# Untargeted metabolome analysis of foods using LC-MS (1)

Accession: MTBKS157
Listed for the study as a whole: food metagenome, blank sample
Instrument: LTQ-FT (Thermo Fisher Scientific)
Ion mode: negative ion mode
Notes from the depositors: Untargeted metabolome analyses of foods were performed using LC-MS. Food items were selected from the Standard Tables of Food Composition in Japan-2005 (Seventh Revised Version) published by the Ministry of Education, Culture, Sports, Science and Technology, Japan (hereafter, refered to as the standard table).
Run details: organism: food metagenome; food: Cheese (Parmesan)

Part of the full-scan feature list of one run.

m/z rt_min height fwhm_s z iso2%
284.223 90.82 1.5e4 24 1 -
269.212 90.91 4.0e4 8 - -
270.216 91.00 1.8e4 11 - -
490.130 91.10 2.3e4 215 1 102
619.289 91.24 2.1e4 86 1 -
285.244 91.24 1.5e4 25 - -
271.228 91.47 4.2e4 8 - -
595.289 91.70 2.7e4 91 1 5
430.300 91.84 3.0e4 20 1 -
762.508 91.89 4.5e4 297 1 10
384.312 92.24 1.8e4 9 - -
312.255 92.33 1.3e4 9 - -
295.228 92.38 2.0e4 23 1 -
384.312 92.43 5.6e4 14 1 2
418.297 92.48 1.6e4 14 1 -
952.652 93.04 1.8e4 104 1 -
981.631 93.14 1.4e4 107 1 26
466.294 93.20 3.4e4 44 1 -
434.328 93.58 1.3e4 20 1 -
753.429 93.63 1.3e4 26 1 -
991.658 93.78 5.5e4 259 1 -
384.276 93.78 2.7e4 23 1 -
1017.674 93.83 3.1e4 254 1 -
819.633 94.12 1.4e4 89 - -
297.244 94.17 1.7e4 15 - -
981.630 94.22 2.1e4 78 - -
299.259 94.32 1.6e4 12 - -
297.244 94.37 3.7e4 12 1 -
818.629 94.42 2.9e4 89 - -
372.255 94.42 2.4e4 12 1 -
480.971 94.71 3.8e4 66 1 -
338.270 94.71 3.1e4 29 1 -
1007.645 94.76 1.2e4 81 1 -
952.652 94.85 3.7e4 81 - -
953.656 94.99 1.9e4 83 - -
490.130 95.13 3.4e4 24 1 102
784.449 95.17 2.4e4 24 - -
342.265 95.30 2.0e4 9 - -
299.254 95.30 1.8e4 22 1 -
1216.943 95.33 2.4e4 44 1 -
